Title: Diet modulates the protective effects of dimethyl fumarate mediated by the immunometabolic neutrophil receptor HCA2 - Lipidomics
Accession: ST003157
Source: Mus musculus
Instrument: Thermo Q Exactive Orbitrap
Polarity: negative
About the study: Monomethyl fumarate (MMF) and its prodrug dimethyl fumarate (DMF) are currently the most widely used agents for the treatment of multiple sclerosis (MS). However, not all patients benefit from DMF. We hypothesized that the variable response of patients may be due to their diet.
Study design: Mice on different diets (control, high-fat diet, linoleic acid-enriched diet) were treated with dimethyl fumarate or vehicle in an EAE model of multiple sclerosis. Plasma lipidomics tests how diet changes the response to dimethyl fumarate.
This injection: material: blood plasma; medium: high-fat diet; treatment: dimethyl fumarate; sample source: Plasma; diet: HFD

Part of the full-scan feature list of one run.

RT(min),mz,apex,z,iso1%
20.94,834.850,3.7e4,-,-
20.94,772.805,3.7e4,-,-
20.94,712.890,3.6e4,-,-
20.94,877.840,3.6e4,-,-
20.94,469.913,3.5e4,-,-
20.94,1132.799,3.5e4,-,-
20.94,644.902,3.5e4,-,-
20.94,595.860,3.4e4,-,-
20.99,1006.882,9.5e4,1,66
20.99,621.620,4.4e4,1,50
20.99,1083.906,4.0e4,1,60
20.99,994.882,3.8e4,1,74
21.04,918.851,6.9e4,-,-
21.04,944.866,6.0e4,1,54
21.08,742.488,3.8e4,1,43
21.08,1395.884,3.6e4,1,75
21.13,1191.924,1.2e5,1,75
21.13,1259.910,6.2e4,1,82
21.13,1327.897,4.5e4,1,72
21.18,1123.936,5.2e5,1,72
21.18,932.866,3.1e5,1,64
21.18,958.881,2.5e5,1,70
21.18,1097.920,1.4e5,1,78
21.18,1418.101,1.2e5,1,101
21.18,1149.952,3.6e4,1,90
21.27,494.911,3.9e4,-,-
21.32,946.881,5.3e4,1,60
21.36,649.651,5.3e4,1,44
21.41,656.886,1.1e5,-,-
21.41,724.873,6.6e4,-,-
21.41,670.901,5.6e4,-,-
21.41,792.861,5.4e4,-,-
21.41,578.869,5.3e4,-,-
21.41,429.151,5.2e4,-,-
21.41,1554.150,5.0e4,1,107
21.41,510.881,4.7e4,-,-
21.41,497.139,4.6e4,-,-
21.41,378.153,4.6e4,-,-
21.41,565.126,4.2e4,-,-
21.41,1111.936,3.9e4,1,72
21.41,646.857,3.8e4,-,-
21.41,738.889,3.5e4,-,-
21.45,1486.163,3.1e5,1,108
21.45,960.897,1.1e5,1,64
21.63,677.682,4.6e4,1,51
21.68,325.185,1.9e5,1,22
21.68,1554.228,1.7e5,1,107
21.68,311.169,1.2e5,1,20
21.68,1126.956,6.7e4,1,39
21.68,379.157,3.9e4,1,20
21.68,351.135,3.6e4,-,-
21.68,297.153,3.6e4,-,-
21.68,821.500,3.4e4,-,-
21.73,656.887,6.3e5,1,10
21.73,724.874,4.7e5,1,13
21.73,602.915,3.5e5,1,12
21.73,792.862,3.1e5,1,12
21.73,534.927,2.8e5,1,11
21.73,670.902,2.7e5,1,13
21.73,578.870,2.7e5,-,-
21.73,646.858,2.3e5,-,-
21.73,738.890,2.3e5,1,17
21.73,714.845,2.0e5,-,-
21.73,510.882,1.9e5,-,-
21.73,860.850,1.8e5,1,13
21.73,806.877,1.7e5,-,-
21.73,782.833,1.3e5,-,-
21.73,928.837,1.2e5,1,15
21.73,874.865,1.1e5,-,-
21.73,339.200,1.1e5,-,-
21.73,728.861,9.5e4,-,-
21.73,316.948,9.5e4,-,-
21.73,565.126,9.2e4,1,21
21.73,384.936,9.2e4,-,-
21.73,942.853,9.2e4,-,-
21.73,378.154,9.0e4,-,-
21.73,592.886,8.9e4,-,-
21.73,660.874,8.9e4,-,-
21.73,850.820,8.7e4,-,-
21.73,315.042,8.1e4,-,-
21.73,497.139,8.1e4,1,24
21.73,996.825,7.8e4,-,-
21.73,580.867,7.7e4,-,-
21.73,633.114,7.5e4,-,-
21.73,429.151,7.4e4,1,21
21.73,648.855,7.2e4,-,-
21.73,701.102,7.0e4,-,-
21.73,630.887,6.7e4,-,-
21.73,616.930,6.6e4,-,-
21.73,796.848,6.1e4,-,-
21.73,684.918,6.1e4,-,-
21.73,698.874,6.0e4,-,-
21.73,918.808,6.0e4,-,-
21.73,769.089,5.9e4,-,-
21.73,716.843,5.9e4,-,-
21.73,524.898,5.8e4,-,-
21.73,1010.841,5.7e4,-,-
21.73,752.905,5.6e4,-,-
21.73,512.879,5.6e4,-,-
21.73,564.937,5.6e4,-,-
21.73,632.925,5.0e4,-,-
21.73,864.836,4.9e4,-,-
21.73,986.796,4.8e4,-,-
21.73,636.830,4.8e4,-,-
21.73,700.913,4.6e4,-,-
21.73,766.861,4.5e4,-,-
21.73,1064.812,4.5e4,-,-
21.73,820.893,4.4e4,-,-
21.73,784.830,4.2e4,-,-
21.73,548.942,4.1e4,-,-
21.73,442.895,4.0e4,-,-
21.73,932.825,3.9e4,-,-
21.73,834.850,3.8e4,-,-
21.73,888.882,3.8e4,-,-
21.73,1622.215,3.7e4,1,97
21.73,1078.828,3.6e4,-,-
21.73,1000.811,3.5e4,-,-
22.05,429.152,7.3e4,-,-
22.05,524.899,6.7e4,-,-
22.05,378.154,6.4e4,-,-
22.05,496.951,4.6e4,-,-
22.05,398.951,3.6e4,-,-
22.10,714.846,3.2e5,1,13
22.10,578.871,3.1e5,1,9
22.10,646.859,2.9e5,1,15
22.10,782.834,2.3e5,-,-
22.10,510.883,2.1e5,1,9
22.10,728.862,1.4e5,-,-
22.10,796.850,1.3e5,-,-
22.10,605.890,1.1e5,1,20
22.10,592.886,1.1e5,-,-
22.10,660.875,1.1e5,-,-
22.10,673.877,1.0e5,1,30
22.10,698.876,9.8e4,-,-
22.10,741.865,9.6e4,1,38
22.10,537.902,9.4e4,-,-
22.10,565.127,8.6e4,1,24
22.10,497.140,8.6e4,-,-
22.10,784.832,8.2e4,-,-
22.10,633.115,8.1e4,-,-
22.10,766.862,7.9e4,-,-
22.10,630.888,7.8e4,-,-
22.10,837.078,7.6e4,-,-
22.10,852.819,7.4e4,-,-
22.10,769.090,7.2e4,-,-
22.10,701.103,6.8e4,-,-
22.10,905.066,6.3e4,-,-
22.10,704.819,6.1e4,-,-
22.10,848.867,6.1e4,-,-
22.10,700.914,6.0e4,1,20
22.10,772.807,5.9e4,-,-
22.10,768.902,5.7e4,-,-
22.10,564.938,5.6e4,-,-
22.10,636.831,5.5e4,-,-
22.10,798.848,5.3e4,-,-
22.10,568.842,5.2e4,-,-
22.10,442.895,5.2e4,-,-
22.10,562.900,4.8e4,-,-
22.10,823.870,4.7e4,-,-
22.10,780.879,4.7e4,-,-
22.10,730.860,4.7e4,-,-
22.10,755.881,4.6e4,-,-
22.10,638.828,4.6e4,-,-
22.10,687.893,4.3e4,-,-
22.10,714.929,4.1e4,-,-
22.10,712.892,4.0e4,-,-
22.10,469.914,3.8e4,-,-
22.10,595.862,3.8e4,-,-
22.10,646.942,3.7e4,-,-
22.10,594.884,3.7e4,-,-
22.10,1041.042,3.4e4,-,-
22.10,644.904,3.4e4,-,-
22.16,850.822,1.9e5,-,-
22.16,1000.813,8.9e4,1,25
22.16,1068.799,6.9e4,-,-
22.16,902.840,5.4e4,-,-
22.16,908.782,4.8e4,-,-
22.16,850.905,4.7e4,-,-
22.16,891.858,4.2e4,-,-
22.16,916.856,4.0e4,-,-
22.16,1056.780,3.8e4,-,-
22.16,918.891,3.7e4,-,-
22.16,731.837,3.6e4,-,-
22.25,976.768,3.6e4,-,-
22.30,864.838,1.2e5,-,-
22.30,986.796,1.1e5,1,20
22.30,932.826,1.1e5,1,19
22.30,1054.782,7.8e4,-,-
22.30,809.853,7.4e4,1,54
22.30,861.857,7.4e4,-,-
22.30,834.850,6.9e4,1,37
22.30,877.840,6.3e4,1,64
22.30,945.828,5.8e4,1,73
22.30,973.055,5.7e4,1,28
22.30,619.906,5.4e4,-,-
22.30,690.884,5.2e4,-,-
22.30,836.890,4.9e4,-,-
22.30,1013.817,4.6e4,1,92
22.30,866.837,4.5e4,-,-
22.30,875.873,4.4e4,-,-
22.30,970.828,4.3e4,-,-
22.30,840.794,4.3e4,-,-
22.30,904.879,4.2e4,1,51
22.30,760.864,4.0e4,1,40
22.30,662.872,3.7e4,-,-
22.30,984.845,3.5e4,-,-
22.35,918.809,1.5e5,1,20
22.35,929.845,6.3e4,-,-
22.44,311.202,4.7e4,-,-
22.73,632.926,5.8e4,-,-
22.98,678.396,4.1e4,1,48
23.07,704.430,9.7e4,-,-
23.07,648.367,7.9e4,1,40
23.07,677.401,5.2e4,-,-
23.07,900.650,3.4e4,1,46
23.15,459.328,7.1e4,-,-
23.21,840.875,3.4e4,-,-
23.26,826.858,5.1e4,-,-
23.29,1030.823,3.5e4,-,-
23.34,1136.787,4.8e4,-,-
23.50,935.846,4.2e4,-,-
23.58,438.099,8.2e4,-,-
23.58,678.396,7.9e4,-,-
23.58,428.070,6.0e4,-,-
23.60,649.370,5.3e4,-,-
23.60,352.854,4.7e4,-,-
23.60,718.481,3.8e4,-,-
24.14,1192.990,4.5e4,-,-
24.16,1154.931,4.1e4,-,-
24.16,1108.895,4.0e4,1,62
24.37,1066.808,3.8e4,-,-
24.37,1277.082,3.5e4,-,-
24.37,971.834,3.4e4,-,-
24.40,908.862,3.6e4,-,-
24.58,765.877,5.1e4,-,-
24.70,1211.996,3.4e4,-,-
24.75,1122.769,6.2e4,-,-
24.75,998.822,3.6e4,-,-
24.91,959.847,3.7e4,-,-
24.98,697.889,3.4e4,-,-
25.08,1149.791,3.8e4,-,-
25.13,1155.932,3.5e4,-,-
25.13,1334.148,3.4e4,-,-
25.43,1250.053,4.0e4,-,-
25.43,1126.898,3.7e4,-,-
25.43,1183.964,3.7e4,-,-
25.47,666.369,9.7e4,-,-
25.47,1465.971,5.2e4,-,-
25.47,1365.975,4.6e4,-,-
25.77,1165.958,4.3e4,-,-
25.86,1037.826,3.8e4,-,-
25.96,1215.807,3.6e4,-,-
26.16,1193.991,4.6e4,-,-
26.16,1222.023,3.9e4,-,-
26.43,1182.960,3.5e4,-,-
26.51,997.832,5.7e4,-,-
26.51,1258.746,4.5e4,-,-
26.55,1165.958,3.7e4,-,-
26.57,1065.817,4.7e4,-,-
26.64,566.901,7.0e4,-,-
26.64,634.889,5.7e4,-,-
26.64,702.877,5.0e4,-,-
26.80,867.858,4.1e4,-,-
26.82,1190.757,4.5e4,-,-
26.82,894.845,4.3e4,-,-
26.85,888.599,3.4e4,-,-
26.88,1030.820,3.9e4,-,-
26.88,1472.737,3.6e4,-,-
27.01,566.901,4.1e4,-,-
27.21,1486.752,3.6e4,-,-
27.24,1136.926,5.6e4,1,103
27.24,1164.958,4.9e4,-,-
27.24,1249.048,4.0e4,-,-
27.24,1278.084,3.5e4,-,-
27.28,758.869,5.1e4,-,-
27.30,1272.761,3.7e4,-,-
27.37,634.889,6.1e4,-,-
27.37,702.878,5.8e4,-,-
27.37,566.902,5.4e4,-,-
27.37,770.865,3.8e4,-,-
27.37,906.840,3.4e4,-,-
27.53,1081.804,4.3e4,-,-
27.60,1127.900,3.4e4,-,-
27.62,816.554,5.7e4,-,-
27.62,1221.018,4.7e4,-,-
27.62,901.852,4.4e4,-,-
27.89,772.885,3.6e4,-,-
27.89,1027.832,3.5e4,-,-
28.06,1003.833,3.6e4,-,-
28.08,1340.748,3.6e4,-,-
28.12,566.902,4.4e4,-,-
28.12,770.862,3.6e4,-,-
28.67,428.070,7.1e4,-,-
28.67,1365.977,3.6e4,-,-
28.92,702.877,4.6e4,-,-
29.07,1095.819,3.6e4,-,-
29.10,862.849,3.6e4,-,-
29.12,970.827,3.6e4,-,-
29.12,848.867,3.5e4,-,-
29.17,1037.827,3.5e4,-,-
29.96,704.429,1.8e5,1,48
29.96,700.478,9.0e4,-,-
29.96,649.369,6.6e4,-,-
29.96,694.400,5.4e4,1,44
29.96,537.770,4.6e4,-,-
29.96,553.840,4.2e4,-,-
29.96,667.372,3.9e4,-,-
29.98,676.397,2.5e5,1,41
29.98,571.851,1.8e5,1,20
29.98,352.854,1.7e5,-,-
29.98,732.460,1.3e5,1,48
29.98,557.834,1.3e5,-,-
29.98,585.866,1.0e5,-,-
29.98,760.491,9.9e4,-,-
29.98,420.842,9.7e4,-,-
29.98,434.857,7.7e4,-,-
29.98,366.906,6.8e4,1,32
29.98,567.856,6.7e4,-,-
29.98,650.363,6.5e4,-,-
29.98,551.785,6.2e4,-,-
29.98,670.731,6.0e4,-,-
29.98,668.366,5.4e4,1,37
29.98,483.798,4.6e4,-,-
29.98,469.782,4.0e4,-,-
29.98,662.418,3.9e4,-,-
29.98,861.828,3.8e4,-,-
29.98,581.872,3.7e4,-,-
29.98,380.885,3.7e4,-,-
29.98,640.334,3.6e4,-,-
29.98,684.748,3.5e4,-,-
29.98,569.855,3.4e4,-,-
30.07,969.840,4.3e4,-,-
30.14,1065.819,3.7e4,-,-
30.14,840.872,3.4e4,-,-
30.39,935.845,4.0e4,-,-
30.85,1204.774,4.4e4,-,-
30.91,1326.730,3.7e4,-,-
30.96,1065.812,5.3e4,-,-
30.98,842.785,3.4e4,-,-
31.07,1486.751,3.4e4,-,-
31.11,826.584,5.1e4,-,-
31.14,659.398,7.1e4,-,-
31.14,672.446,4.7e4,-,-
31.16,728.474,3.8e4,-,-
31.20,1147.817,3.5e4,-,-
31.54,798.551,7.2e4,-,-
31.56,714.457,1.7e5,-,-
31.56,648.366,1.5e5,-,-
31.56,788.523,7.0e4,-,-
31.56,638.337,4.1e4,1,42
31.89,700.442,5.6e4,-,-
31.92,854.615,4.7e4,-,-
31.92,718.481,3.7e4,-,-
32.00,679.397,3.9e4,-,-
32.02,844.585,4.1e4,-,-
32.02,750.463,3.4e4,1,44
32.09,634.889,4.2e4,-,-
32.30,799.554,4.0e4,-,-
32.41,915.802,5.2e4,-,-
32.50,1272.759,3.4e4,-,-
32.59,1296.805,3.6e4,-,-
32.61,1065.812,3.9e4,-,-
32.64,847.814,6.0e4,-,-
32.99,761.494,5.4e4,-,-
33.03,790.521,3.4e4,-,-
33.06,570.834,3.7e4,-,-
33.40,756.504,4.0e4,-,-
33.42,729.512,3.4e4,-,-
33.50,762.490,4.6e4,-,-
33.50,697.888,3.9e4,-,-
33.66,771.523,5.3e4,-,-
33.66,789.525,3.7e4,-,-
33.68,438.099,1.0e5,-,-
33.68,706.426,6.8e4,-,-
33.68,779.827,6.4e4,-,-
33.68,690.449,5.4e4,1,38
33.68,706.810,3.9e4,-,-
33.68,556.817,3.9e4,-,-
33.68,722.431,3.5e4,-,-
33.97,861.828,4.8e4,-,-
34.68,589.880,4.8e4,-,-
34.70,793.840,4.2e4,-,-
34.75,638.821,5.3e4,-,-
34.75,434.893,3.6e4,-,-
34.77,571.850,1.8e5,-,-
34.77,742.489,1.3e5,-,-
34.77,553.840,5.7e4,-,-
34.77,619.772,4.7e4,-,-
34.77,483.797,4.3e4,-,-
34.77,599.882,4.1e4,-,-
34.77,688.741,3.9e4,-,-
34.81,997.828,4.5e4,-,-
34.84,656.716,3.6e4,-,-
34.92,743.492,6.7e4,-,-
35.06,624.804,5.3e4,-,-
35.20,569.855,3.6e4,-,-
35.32,502.845,4.0e4,-,-
35.32,687.760,3.8e4,-,-
35.32,674.726,3.7e4,-,-
35.37,657.867,5.9e4,-,-
